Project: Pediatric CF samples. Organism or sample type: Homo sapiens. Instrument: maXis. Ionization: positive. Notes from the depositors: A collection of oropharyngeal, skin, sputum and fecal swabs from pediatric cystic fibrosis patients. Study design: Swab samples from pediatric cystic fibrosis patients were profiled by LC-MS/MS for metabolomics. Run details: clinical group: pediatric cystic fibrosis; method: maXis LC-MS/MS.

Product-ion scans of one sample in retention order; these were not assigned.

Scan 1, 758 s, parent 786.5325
783.5853 (7), 782.5959 (4), 764.1792 (7), 500.3442 (4), 379.3243 (4), 311.3040 (4), 309.2675 (5), 307.2651 (11), 277.2099 (4), 273.0399 (4), 264.2629 (6), 200.9629 (4), 184.0700 (9), 178.1516 (4), 125.0880 (13), 124.1203 (5), 124.0869 (100), 123.0939 (4)

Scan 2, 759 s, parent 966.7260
966.7191 (100), 963.7570 (19), 877.6230 (17), 766.4708 (17), 720.5563 (17), 663.4435 (19), 501.3155 (21), 355.2859 (18), 353.3420 (18), 311.2809 (21), 311.2139 (19), 310.2803 (33), 309.2737 (37), 307.1937 (19), 287.2215 (18), 270.9799 (20), 158.9642 (24), 137.0938 (33)

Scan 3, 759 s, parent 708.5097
706.6216 (5), 706.5701 (6), 706.5222 (7), 665.4639 (10), 664.4553 (25), 663.4509 (59), 608.3917 (26), 607.3862 (83), 553.3304 (9), 552.3313 (14), 551.3269 (100), 496.2667 (15), 495.2647 (57), 447.2871 (6), 439.2019 (9), 366.1364 (20), 365.1338 (92), 147.1147 (5)

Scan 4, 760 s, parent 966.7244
966.7312 (100), 963.7923 (16), 963.7479 (17), 962.7615 (26), 961.7763 (14), 895.8201 (14), 685.4185 (20), 531.3763 (13), 525.3344 (13), 355.2970 (14), 309.2726 (46), 301.1637 (14), 294.9407 (13), 293.2019 (12), 253.1579 (15), 158.9645 (15), 110.1030 (14), 109.1029 (12)

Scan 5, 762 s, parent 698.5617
698.5608 (100), 696.5732 (32), 695.5633 (19), 662.9276 (6), 628.4874 (10), 515.4186 (7), 413.2660 (7), 411.2853 (12), 411.2516 (6), 387.2889 (9), 382.2419 (7), 308.2679 (10), 307.2608 (32), 271.2437 (7), 230.9859 (6), 161.1328 (7), 135.1253 (9), 121.0945 (7)

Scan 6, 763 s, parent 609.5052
609.5034 (100), 607.5282 (6), 520.5726 (3), 496.3307 (3), 327.2006 (3), 299.1580 (3), 284.3232 (3), 284.2538 (4), 283.2621 (3), 256.2316 (6), 255.2294 (5), 226.9494 (6), 208.0424 (3), 198.0284 (3), 167.0524 (3), 159.1189 (3), 158.9603 (8), 146.1047 (2)

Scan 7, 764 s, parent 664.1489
621.4153 (18), 608.3859 (19), 607.3880 (46), 564.3768 (21), 563.3772 (33), 552.3428 (46), 551.3273 (79), 496.2684 (62), 495.2623 (100), 440.2038 (19), 439.2055 (41), 383.1409 (19), 379.2633 (26), 365.1404 (27), 312.3016 (18), 311.2934 (36), 233.1688 (19), 226.9511 (35)

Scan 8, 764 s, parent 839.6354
837.7125 (66), 837.6575 (99), 837.6175 (100), 836.6931 (71), 835.6790 (43), 795.5773 (42), 641.4302 (48), 621.4282 (64), 541.3937 (40), 438.2762 (46), 409.2686 (43), 349.2539 (42), 311.2980 (60), 244.1618 (43), 233.1750 (52), 175.1301 (49), 157.1218 (66), 117.0913 (100)

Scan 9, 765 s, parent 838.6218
836.6976 (71), 835.7388 (37), 835.6832 (58), 835.6278 (78), 738.5160 (43), 737.4992 (57), 566.8856 (39), 409.2725 (35), 389.2556 (48), 351.2243 (40), 273.1880 (49), 233.1750 (100), 176.1299 (39), 176.0932 (34), 175.1311 (85), 157.1260 (60), 117.0910 (92), 115.0762 (57)

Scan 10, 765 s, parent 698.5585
698.5518 (100), 696.5829 (19), 696.5245 (12), 695.5712 (21), 566.3602 (16), 413.2961 (21), 389.2326 (18), 385.2354 (33), 329.2021 (11), 313.0304 (13), 312.3090 (14), 308.2704 (15), 307.2592 (21), 264.2346 (12), 209.1602 (16), 207.1728 (11), 161.1307 (13), 124.1203 (15)

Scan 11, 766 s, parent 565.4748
565.4768 (100), 563.4810 (7), 563.3812 (7), 510.5580 (6), 317.8759 (6), 295.2002 (7), 282.2818 (9), 274.0299 (6), 272.9695 (6), 262.2540 (10), 253.0960 (6), 249.1528 (11), 249.1065 (8), 226.9510 (26), 195.9735 (7), 157.1266 (7), 157.0892 (7), 90.9765 (6)

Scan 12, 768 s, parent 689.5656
689.5728 (33), 687.8011 (31), 687.4685 (100), 687.1373 (84), 686.9664 (9), 686.7939 (48), 686.4387 (91), 685.4421 (12), 447.2959 (13), 405.3032 (11), 313.1979 (11), 307.2592 (9), 298.2747 (11), 297.2757 (12), 283.2635 (20), 255.2280 (61), 198.1955 (8), 183.2068 (14)
